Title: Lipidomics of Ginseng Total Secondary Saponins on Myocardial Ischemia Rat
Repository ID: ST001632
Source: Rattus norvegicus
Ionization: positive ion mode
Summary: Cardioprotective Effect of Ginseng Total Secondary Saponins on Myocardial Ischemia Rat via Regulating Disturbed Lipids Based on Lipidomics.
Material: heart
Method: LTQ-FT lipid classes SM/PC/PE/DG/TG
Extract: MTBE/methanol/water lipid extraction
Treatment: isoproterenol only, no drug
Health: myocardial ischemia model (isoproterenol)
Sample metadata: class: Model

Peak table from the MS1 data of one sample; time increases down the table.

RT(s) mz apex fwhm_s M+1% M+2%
439 809.621 7.2e3 13 - -
440 793.599 5.7e3 12 - -
441 927.661 8.5e3 57 - -
445 605.285 5.6e3 11 - -
476 490.281 8.4e3 7 - -
491 522.378 7.7e3 5 - -
492 522.402 6.1e3 5 - -
517 706.271 7.3e3 12 - -
523 686.237 8.0e3 9 - -
524 728.168 8.3e3 16 - -
525 1001.570 6.6e3 7 - -
536 524.358 8.2e3 4 - -
537 927.661 5.5e3 6 - -
549 524.408 8.2e3 6 - -
564 453.287 8.1e3 9 - -
592 484.339 7.5e3 5 - -
592 825.540 6.5e3 7 - -
592 456.308 6.4e3 6 - -
598 712.194 7.3e3 20 - -
599 713.248 3.7e3 8 - -
602 703.499 3.8e3 8 - -
603 439.133 6.5e3 5 - -
603 482.324 4.6e3 11 - -
615 470.420 7.6e3 9 - -
616 713.249 4.6e3 15 - -
618 426.218 3.6e3 8 - -
618 482.323 2.1e3 8 - -
621 645.211 6.5e3 17 - -
621 496.436 4.5e3 4 - -
624 441.189 5.0e3 13 - -
626 502.293 5.2e3 9 - -
626 697.541 4.1e3 15 - -
627 588.410 6.0e3 10 - -
627 705.268 5.5e3 6 - -
628 590.237 6.0e3 17 - -
629 701.470 3.9e3 9 - -
630 404.236 8.1e3 8 - -
638 645.211 6.0e3 9 - -
646 701.467 5.2e3 7 - -
648 441.189 6.3e3 9 - -
656 498.452 6.1e3 7 - -
660 728.587 6.9e3 6 - -
661 815.491 8.2e3 7 - -
665 517.386 8.5e3 8 - -
670 603.269 7.3e3 8 - -
673 413.258 5.3e3 11 - -
692 432.750 6.8e3 6 - -
857 793.557 6.8e3 20 - -
866 680.481 6.3e3 8 - -
875 783.572 7.2e3 15 - -
877 425.215 7.2e3 6 - -
878 794.602 8.2e3 17 - -
881 881.655 7.2e3 7 - -
882 928.665 8.4e3 10 - -
912 794.600 6.3e3 6 - -
914 905.680 8.5e3 6 - -
936 792.553 5.5e3 9 - -
971 768.553 8.3e3 7 - -
973 811.604 5.3e3 7 - -
977 884.806 6.1e3 9 - -
979 816.584 5.6e3 5 - -
1003 792.554 4.6e3 7 - -
1004 787.602 3.6e3 5 - -
1005 881.735 7.6e3 8 - -
1008 928.665 5.8e3 10 - -
1009 810.600 5.8e3 9 - -
1009 872.771 4.0e3 7 - -
1010 937.760 7.0e3 6 - -
1010 885.730 5.6e3 7 87 -
1013 912.837 8.4e3 10 - -
1013 403.233 7.7e3 11 - -
1013 816.585 6.2e3 11 - -
1014 768.553 3.9e3 10 - -
1015 898.786 4.4e3 7 - -
1016 792.551 4.6e3 11 - -
1019 813.657 7.7e3 9 - -
1028 951.776 8.5e3 7 - -
1030 830.551 8.0e3 71 - -
1038 874.786 8.0e3 7 - -
1038 905.679 7.7e3 25 - -
1039 816.582 8.0e3 10 - -
1039 566.427 5.0e3 5 - -
1046 850.786 7.0e3 13 - -
1048 857.737 5.6e3 12 - -
1050 919.853 4.8e3 8 - -
1050 718.470 4.1e3 9 - -
1051 429.240 6.9e3 45 - -
1053 877.804 5.2e3 14 - -
1054 681.517 6.2e3 43 - -
1054 901.804 4.9e3 29 - -
1056 786.599 6.6e3 21 - -
1056 810.600 4.1e3 21 - -
1058 898.786 5.1e3 23 - -
1058 872.768 4.0e3 8 - -
1061 875.788 5.4e3 28 - -
1062 900.801 4.4e3 6 - -
1067 679.489 3.8e3 25 - -
1067 792.551 3.7e3 17 - -
1069 813.658 8.2e3 44 - -
1069 979.809 4.9e3 11 - -
